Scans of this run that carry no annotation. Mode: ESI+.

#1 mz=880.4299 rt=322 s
880.4304 32
878.4192 3
686.3609 11
685.3578 42
684.3544 100
666.3444 7
649.3318 5
648.3359 8
516.2759 4
344.1495 4

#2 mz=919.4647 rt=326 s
562.2849 17
561.2825 52
559.2606 8
540.3085 11
539.2996 18
521.2853 6
503.2852 13
471.2206 8
465.1956 6
459.2244 6
457.2744 7
457.2051 7
453.2192 7
401.2395 8
397.1857 8
385.1809 7
383.1714 11
382.1721 39
381.1658 100
365.2010 7
339.1584 8
295.1500 11
281.1259 7
279.1217 6
255.1215 7
253.1078 9
209.0764 15
197.1128 7
197.0769 15
193.0826 9
192.1809 6
191.1780 27
181.0849 8
179.1021 8
123.0781 10
123.0381 15

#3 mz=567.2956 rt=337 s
535.2712 3
394.3676 5
369.3556 24
368.3527 100
343.0822 10
325.0712 4
312.2969 6
311.2936 30
273.0385 22
191.1787 5
165.0546 4
123.1150 18
102.0900 10

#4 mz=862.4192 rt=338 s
862.4194 39
860.4150 10
859.5087 6
845.4152 10
844.4125 9
668.3572 21
667.3472 28
666.3456 100
665.3606 40
650.3516 10
648.3328 11
430.3081 10
429.2978 15
401.2396 6
380.3352 6
345.1549 7
344.1506 17
328.1518 6
326.1353 8
323.1934 6
310.1483 7
308.1280 10
292.1363 9
255.1164 9
251.1265 7
237.1043 11
209.0778 9
197.0770 9
195.1011 8
193.0839 7
191.1788 15
181.0817 15
179.0677 6
137.0559 10
123.0784 6
123.0399 16

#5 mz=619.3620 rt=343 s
619.3704 20
617.4076 19
617.3699 19
617.3056 19
616.3212 21
558.0168 40
541.0102 21
540.0056 100
477.9874 33
455.9906 19
395.9715 20
393.9721 31
351.9632 20
329.1579 24
325.1626 20
323.1466 18
321.1708 22
313.1613 25
293.1439 21
292.1329 20
291.1249 21
285.0783 18
283.1112 18
281.1496 19
265.1368 20
265.1039 21
244.0815 27
197.0787 42
193.0799 24
191.1795 50
181.0838 32
181.0479 34
163.0717 17
137.0582 25
123.0786 19
123.0412 38

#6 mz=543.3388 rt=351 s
543.3405 100
541.3149 3
488.2842 3
487.2827 6
411.3093 3
409.2505 4
408.2445 16
407.2398 74
353.1679 2
325.1636 3
295.1526 5
295.0953 3
281.1356 2
279.1583 3
267.1213 4
255.1158 3
253.1026 3
237.1064 3
235.1293 3
232.1261 2
221.1110 3
209.0767 7
193.0841 4
191.1815 4
191.0670 4
181.0822 5
179.0677 3
177.0873 3
169.0837 3
167.1031 4
151.0722 5
149.0946 3
149.0765 4
137.0567 6
132.0457 3
123.0410 7

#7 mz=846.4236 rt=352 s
846.4224 29
844.4664 35
843.4614 37
828.4156 5
652.3547 6
651.3506 24
651.2740 7
650.3488 54
633.3431 11
632.3351 30
622.3474 9
608.3336 6
561.3464 17
543.3417 13
477.3023 22
476.2971 100
474.2825 11
397.1826 9
395.2404 9
395.2041 12
395.1676 12
393.2230 10
393.1853 13
393.1540 6
391.2407 9
391.2123 5
311.1460 5
307.1532 5
267.1208 5
253.1015 5
237.1091 6
209.0808 6
192.1797 5
191.1769 15
181.0804 5
137.0562 7

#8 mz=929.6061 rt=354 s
927.4473 6
926.5004 5
561.2771 11
560.2684 25
559.2656 100
545.3489 5
501.2617 8
476.2964 14
475.2909 12
474.2806 18
471.2173 5
399.1937 6
398.1895 5
397.1831 18
395.1990 12
395.1687 10
394.2764 5
393.2215 6
393.1898 6
391.1764 6
383.1723 5
367.2050 5
367.0776 14
337.1608 5
323.1987 5
292.1373 6
281.1005 5
253.1041 7
237.1088 9
209.0782 13
197.0778 11
191.1821 5
137.0562 8
123.0758 6
123.0399 6
97.0638 6

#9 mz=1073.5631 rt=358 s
540.3052 11
539.2993 43
538.2896 24
537.2853 82
535.2700 12
521.2869 34
520.2785 43
519.2743 100
503.2776 27
502.2672 25
501.2638 41
492.2806 13
491.2789 48
483.2538 12
473.2665 30
431.2215 22
413.2151 10
395.1516 14
383.1540 12
377.1405 10
367.1517 18
365.1399 13
355.1482 11
335.1153 15
331.1136 13
323.1980 19
313.1047 16
287.0890 25
237.1111 10
217.1606 12
201.1642 10
191.1771 68
189.1639 20
165.0542 11
137.1311 19
123.1145 14

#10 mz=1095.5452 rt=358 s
569.3146 4
563.2902 3
562.2836 20
561.2797 62
560.2710 28
559.2678 100
556.2568 3
539.3039 4
537.2900 4
519.2726 4
495.2524 4
485.2732 3
367.2337 3
367.0742 8
253.1070 4
239.0847 4
209.0768 3
192.1792 5
183.0633 4
123.0394 3

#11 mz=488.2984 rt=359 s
488.2985 100
434.2524 2
433.2391 2
432.2343 10
376.1745 1
265.1151 1
264.1216 1
209.0790 1
195.0944 1
190.1216 1
123.0781 1
123.0400 1
113.0583 1

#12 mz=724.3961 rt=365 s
708.3716 8
707.3702 25
694.3746 14
693.3729 29
692.3701 89
676.3436 10
675.3459 30
664.3593 18
651.3712 8
650.3662 62
649.3632 100
633.3442 34
632.3344 53
631.3427 9
421.2581 16
367.1656 9
351.1764 9
349.1590 9
329.1574 10
325.1624 8
309.1678 8
295.2057 10
292.1350 8
291.1257 14
267.1189 11
255.1222 15
253.1411 14
251.1236 13
237.1105 9
209.0773 19
197.0768 18
190.0857 15
137.0548 9
123.0791 8
123.0411 29
122.0948 38

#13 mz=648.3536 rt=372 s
648.3539 29
458.1774 7
457.1683 30
456.1655 97
439.1432 9
438.1544 24
422.1335 6
421.1351 15
420.1442 31
395.1497 14
394.1656 8
392.1490 9
376.1527 4
357.2257 11
356.2216 48
350.0662 6
344.2215 13
339.2130 5
338.2108 19
332.0767 16
306.1403 5
305.1381 23
297.0400 7
296.0540 5
293.1385 11
288.1233 15
287.1265 5
275.1269 6
270.0736 7
192.1822 17
191.1786 100
189.1635 8
168.0638 5
166.0489 15
152.0332 18
135.1149 6

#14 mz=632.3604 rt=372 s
629.3090 14
577.3231 12
576.3166 27
573.4144 9
532.3224 11
531.3162 11
530.3089 29
458.2548 8
341.2323 30
341.1574 12
340.2278 100
329.1558 14
328.2248 13
325.1625 9
311.1464 10
307.1511 12
305.1391 18
295.1523 10
287.1223 10
275.1284 10
269.1375 9
267.1181 9
251.1250 8
237.1094 10
202.0822 9
197.1154 8
197.0759 14
195.0986 24
193.0790 9
191.1786 12
189.1628 43
183.0610 8
167.0658 9
152.0720 17
137.0571 16
123.0395 29

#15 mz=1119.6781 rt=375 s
671.4264 10
554.3600 8
553.3512 25
551.3348 4
549.3201 8
536.3561 4
535.3420 10
309.2375 4
308.2299 21
307.2260 100
289.2159 16
246.1167 4
245.1147 12
243.1007 16
223.1676 28
217.1575 15
211.0942 4
199.1469 6
195.1718 20
191.1071 4
177.1621 17
171.1346 5
165.1284 5
163.1446 4
161.1314 4
153.1231 5
151.1128 9
147.1170 5
137.0948 23
133.0984 6
125.1305 4
123.1138 4
123.0796 5
121.0990 6
109.0991 8
93.0692 4

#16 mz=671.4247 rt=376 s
671.4242 100
669.4081 2
669.3609 3
668.3568 4
651.3510 3
650.3470 4
633.3444 2
632.3375 2
622.3522 2
616.3612 2
615.3607 4
408.2428 10
407.2403 52
362.2195 2
361.2163 10
360.2139 44
151.0709 2
123.0405 2

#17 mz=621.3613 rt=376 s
621.3610 100
619.4350 1
619.3654 1
618.3661 1
566.3018 1
565.2961 2
540.0040 1
523.3110 1
522.3099 2
521.3081 6
520.3026 1
519.2909 4
237.1088 1
195.0978 1
123.0773 1

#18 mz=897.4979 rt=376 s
897.4985 100
895.4390 5
753.4170 8
622.3643 13
621.3613 25
606.3921 6
605.3866 8
604.3829 19
590.3684 6
566.3422 5
524.3223 4
523.3215 7
522.3091 7
521.3102 20
463.2810 14
459.2205 5
457.2225 3
451.2119 3
409.2199 3
403.1930 4
401.1775 4
399.1945 4
397.1856 9
395.1686 3
295.1397 4
255.1220 4
251.1230 5
237.1118 4
223.0932 6
211.0904 5
209.0733 3
197.0731 4
195.0977 5
191.1790 9
183.0616 4
123.0403 6

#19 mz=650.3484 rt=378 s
650.3483 100
634.3450 10
633.3409 38
632.3381 84
624.3621 4
623.3577 16
622.3534 33
615.3298 10
614.3268 20
609.3427 13
608.3381 33
605.3455 4
604.3431 11
596.3183 4
590.3276 8
586.3336 5
573.2692 4
572.2658 12
555.2605 7
554.2556 19
540.2745 11
522.2650 7
508.2133 7
496.2120 6
442.1635 6
428.1485 8
418.1650 6
345.1831 5
310.1424 6
295.2043 9
293.1351 5
292.1326 22
282.1490 7
268.1328 4
191.1787 8
135.1159 4

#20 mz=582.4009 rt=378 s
378.1910 6
376.1726 3
350.1959 3
332.1869 5
323.1323 7
322.1285 53
305.1212 7
304.1169 43
303.1045 4
302.1018 13
295.1362 6
294.1331 30
286.1068 4
278.1377 9
277.1257 14
276.1222 83
266.1381 4
260.1278 15
258.1112 17
249.1306 5
248.1274 25
233.1357 17
232.1323 100
231.1203 16
230.1168 81
220.1319 9
205.1411 4
204.1373 28
204.1040 4
203.1055 10
202.1223 16
190.1203 5
179.0327 9
169.0488 23
141.0528 5
136.0743 8

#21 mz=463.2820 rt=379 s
463.2827 100
461.3615 4
461.3311 2
461.2920 2
405.2719 1
356.2265 8
355.2234 41
293.1718 2
237.1092 1
209.0761 1
202.0847 2
195.1023 2
179.1060 1
123.0786 2
123.0426 2
109.1001 1
99.0435 1

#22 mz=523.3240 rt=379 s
523.3227 21
521.3093 100
466.2509 3
465.2465 14
356.2228 8
338.2105 3
333.1172 7
332.1131 39
191.1786 23
181.0851 21
168.0765 12
166.0496 6
164.0337 16

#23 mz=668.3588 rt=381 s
668.3575 18
651.3525 13
650.3493 22
632.3406 7
623.3607 10
622.3559 16
523.3390 18
451.2709 5
450.2676 23
449.2652 100
422.2687 5
421.2703 13
407.2393 28
376.1902 6
375.1904 32
360.2159 14
351.1400 6
349.1986 5
348.2010 6
347.1955 26
341.1550 6
333.1823 6
293.1378 6
273.1220 13
253.1039 7
245.1283 13
237.1084 7
235.1299 6
209.0794 11
193.0819 7
181.0834 6
177.0868 6
139.0728 6
137.0550 8
123.0800 6
123.0410 12

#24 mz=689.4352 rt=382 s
689.4362 100
687.4523 6
686.4434 8
633.3635 4
517.3322 3
472.2737 6
455.2406 5
407.2381 4
399.1894 3
387.1937 6
381.1672 7
363.1627 4
353.1755 9
351.1523 4
329.1574 12
327.1388 4
325.1768 9
323.2002 7
311.1478 4
307.0978 13
297.1106 3
279.1006 12
267.1183 5
255.1179 10
253.1400 4
237.1082 4
235.1296 4
209.0759 6
205.0811 4
197.0760 6
195.0976 7
191.1797 4
181.0815 6
172.0733 4
137.0554 5
123.0395 7

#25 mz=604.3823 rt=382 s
604.3828 100
602.3683 47
549.3237 4
548.3198 9
547.3059 3
546.3029 4
354.1761 2
353.1722 4
329.1475 3
326.1358 5
325.1693 2
313.1535 3
309.1283 9
308.1264 25
307.1500 3
295.1548 3
282.1096 3
279.1557 4
279.1019 6
266.1168 18
255.1219 4
253.1084 3
251.1032 3
242.0799 5
240.1024 3
237.0921 4
228.1003 2
226.0836 3
209.0787 6
200.0701 3
197.0774 5
195.0953 4
181.0831 8
123.0810 3
123.0416 6
121.0614 3

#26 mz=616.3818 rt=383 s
616.3821 100
563.3366 1
562.3321 3
561.3237 3
560.3193 8
504.2556 1
486.2477 1
336.1466 1
329.1526 1
290.1389 1
246.1473 1
209.0766 1
137.0550 1

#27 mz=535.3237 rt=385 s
535.3241 100
533.3887 1
532.3987 1
480.2621 2
479.2623 10
405.1859 1
380.1519 1
342.0875 1
341.0862 1
340.0789 2
324.0814 1
322.0699 3
295.1502 1
279.1578 1
277.1385 1
265.1014 1
255.1141 1
253.0971 1
237.1122 1
235.1299 1
221.0797 1
209.0747 1
197.0779 1
195.0954 1
193.0842 1
191.1788 2
181.0828 1
179.0691 1
151.0726 1
137.0577 1
135.1144 1
123.1144 1
123.0793 1
123.0400 2
115.0729 1
109.1001 1

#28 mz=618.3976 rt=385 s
618.3970 100
616.3823 36
615.4612 1
563.3391 4
562.3350 8
561.3239 1
560.3215 3
540.0045 2
267.1133 1
181.0820 2
123.0403 2

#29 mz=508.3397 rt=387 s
508.3400 100
440.2794 3
287.1441 3
286.1407 20
263.1981 5
241.1382 7
240.1354 53
218.1531 5
172.0704 2
171.0638 2
150.0899 5

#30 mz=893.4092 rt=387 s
893.4101 100
849.4158 15
790.4010 6
789.3984 9
701.2165 12
535.3226 9
535.1968 11
510.3455 6
509.3435 16
508.3417 60
486.3621 11
413.1767 7
411.2355 11
411.2002 21
411.1649 12
410.2268 6
410.1916 6
409.2197 36
409.1837 27
407.2430 14
407.2023 22
407.1678 12
405.2980 6
405.2567 12
405.2105 13
404.2007 7
403.1950 8
381.2000 6
265.1609 7
264.1584 17
255.1174 6
223.0911 11
193.0829 8
191.1776 9
181.0836 6
123.0395 9

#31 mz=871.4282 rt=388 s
869.4459 10
868.4357 10
510.3430 10
509.3443 49
508.3384 100
486.3580 16
387.1976 58
386.1865 18
385.1834 97
384.2083 7
384.1699 13
383.2028 29
383.1690 43
381.1908 10
359.2211 7
341.2101 20
323.2014 35
311.1483 15
267.1185 7
264.1588 39
255.1193 42
253.1036 9
251.1247 9
237.1092 12
218.1525 8
211.0936 7
209.0775 9
197.0764 17
195.0986 7
191.1781 24
189.1635 9
183.0615 9
181.0823 9
137.0560 28
123.0408 28
121.0619 7

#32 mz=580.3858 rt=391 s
580.3857 100
525.3273 3
524.3235 8
506.3110 4
480.3286 3
479.3216 6
478.3174 21
422.2549 4
405.2482 7
404.2436 25
378.2631 2
377.2559 2
376.2492 6
366.1897 2
363.2367 3
362.2332 14
349.1847 2
348.1803 10
331.1717 2
330.1703 12
320.1879 2
308.1834 2
306.1709 2
304.1892 3
303.1776 5
302.1749 21
276.1955 3
274.1775 2
274.1062 4
260.1625 3
246.1109 4
228.1010 5
208.1322 2
202.1217 5
200.1059 3
184.0959 3

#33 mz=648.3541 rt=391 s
648.3557 31
631.3322 5
613.3190 4
459.1816 6
458.1804 14
457.1694 28
456.1660 100
441.1497 7
440.1414 22
439.1395 95
438.1555 26
422.1320 6
421.1279 17
393.1322 4
357.2275 3
356.2236 15
344.2229 5
338.2126 8
333.0793 8
332.0764 35
329.1575 4
314.0650 4
310.3107 5
305.1393 12
290.1387 5
288.1242 20
287.1280 6
197.0805 3
192.1817 13
191.1788 99
181.0489 4
166.0489 7
164.0355 4
152.0330 7
142.1205 4
135.1147 4

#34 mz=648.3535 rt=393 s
648.3558 49
646.4773 15
645.4636 15
645.3452 15
632.3341 15
457.1702 30
456.1689 73
448.3064 45
440.1455 27
439.1396 86
438.1569 37
437.1263 20
385.1827 14
356.2207 18
332.0781 30
329.1584 32
313.1576 15
305.1423 20
295.1535 15
293.1373 16
288.1212 23
269.1344 17
255.1200 28
251.1239 19
223.0917 17
209.0786 21
204.1378 32
197.0763 20
195.0973 15
193.0824 24
191.1786 100
181.0822 28
179.0681 14
153.0502 18
123.0415 52
97.0635 13

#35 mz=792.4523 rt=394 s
789.4505 13
693.3733 13
577.3533 14
443.1872 14
437.2618 10
437.2113 10
429.1970 12
422.2230 27
421.2215 69
415.1847 11
408.2416 26
407.2395 100
403.1923 11
399.2050 18
397.1833 11
379.1697 11
369.1871 17
365.1951 11
311.1491 13
309.1631 16
308.2076 14
308.1556 14
307.2060 93
307.1512 56
295.1512 20
293.1362 47
279.1562 10
266.1491 16
255.1186 18
253.1018 13
251.1276 11
211.0927 13
197.0778 11
195.1007 18
193.0842 12
166.0968 13

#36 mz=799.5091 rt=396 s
799.5102 100
664.4125 4
663.4097 15
489.3007 10
488.2988 35
409.2467 1
408.2426 11
407.2409 44
360.2148 1
279.1560 5
219.1212 3
151.0718 4

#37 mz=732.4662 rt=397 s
732.4667 100
730.4512 8
677.4085 2
676.4034 5
674.3864 1
602.3287 1

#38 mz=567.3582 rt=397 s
567.3605 6
565.3320 4
376.1774 4
375.1710 28
346.1457 4
321.1244 3
319.1078 7
311.1476 3
308.1118 20
307.1071 100
306.0972 4
305.0872 4
289.0963 3
279.1091 3
278.0812 6
277.1431 3
267.1203 5
265.1015 5
249.1082 5
237.1093 4
223.0933 5
210.1272 4
209.0779 6
207.0947 3
198.1285 5
196.1108 5
191.1781 19
180.0642 4
179.0663 5
163.0741 4
144.0796 3
137.0544 6
123.0403 11
95.0846 4

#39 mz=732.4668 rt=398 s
732.4671 100
730.4509 9
677.4067 2
676.4031 5
674.3864 1
602.3311 1

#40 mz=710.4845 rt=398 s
506.2776 12
460.2686 8
450.2125 17
432.2001 7
405.2087 7
404.2074 23
394.1498 19
387.1989 11
386.1962 41
377.1422 19
376.1392 100
374.1225 12
366.1556 8
358.2010 18
358.1272 30
349.1476 15
348.1441 68
332.1470 19
331.1360 21
330.1336 97
320.1494 11
314.1383 21
312.1232 25
304.1540 18
303.1414 15
302.1382 65
287.1454 8
286.1427 41
285.1296 12
284.1277 71
276.1595 8
274.1432 9
260.1270 11
258.1481 11
256.1326 19
179.0328 6

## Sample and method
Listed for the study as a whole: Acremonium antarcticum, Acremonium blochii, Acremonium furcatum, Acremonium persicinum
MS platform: impact HD
Preparation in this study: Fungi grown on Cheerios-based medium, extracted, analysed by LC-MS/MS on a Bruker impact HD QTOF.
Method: LC-MS/MS, Bruker impact HD
Medium: Cheerios-based medium
Dataset: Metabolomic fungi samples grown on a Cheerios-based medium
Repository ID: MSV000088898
